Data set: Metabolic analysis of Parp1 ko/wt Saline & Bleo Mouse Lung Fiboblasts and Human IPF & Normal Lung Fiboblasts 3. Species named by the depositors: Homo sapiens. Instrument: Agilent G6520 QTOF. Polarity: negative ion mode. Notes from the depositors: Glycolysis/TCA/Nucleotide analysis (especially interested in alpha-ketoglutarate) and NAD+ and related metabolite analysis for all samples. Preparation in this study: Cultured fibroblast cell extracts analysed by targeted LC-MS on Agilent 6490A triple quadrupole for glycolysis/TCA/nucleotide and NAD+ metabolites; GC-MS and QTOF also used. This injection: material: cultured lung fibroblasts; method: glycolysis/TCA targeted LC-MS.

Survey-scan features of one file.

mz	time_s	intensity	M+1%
477.219	337	1.7e3	-
221.013	337	1.2e3	-
436.158	338	1.4e3	-
302.099	338	1.2e3	-
538.188	339	9.9e2	-
1128.485	339	9.1e2	52
374.175	339	8.3e2	-
615.259	340	7.2e2	-
241.080	340	7.1e2	-
968.383	341	1.1e3	-
442.122	341	1.0e3	-
872.386	341	9.7e2	-
616.272	341	8.3e2	-
969.382	342	1.2e3	55
734.319	342	1.1e3	-
636.183	343	7.0e2	-
967.380	344	2.6e3	-
455.173	344	1.1e3	-
305.026	344	8.1e2	-
271.226	345	1.1e3	-
183.004	345	7.1e2	-
279.226	346	3.2e3	-
371.159	346	2.9e3	-
244.083	346	1.6e3	-
269.240	346	1.1e3	-
138.019	346	1.0e3	-
181.060	346	1.0e3	-
221.063	346	8.2e2	-
299.004	346	7.2e2	-
327.229	347	9.7e2	-
713.279	347	9.3e2	-
592.252	347	7.3e2	-
174.989	348	7.9e2	-
295.071	349	2.1e3	28
344.134	350	1.1e3	-
169.121	350	8.2e2	-
347.009	350	7.6e2	-
147.079	351	1.1e3	-
486.181	351	9.6e2	-
1063.382	352	1.3e3	-
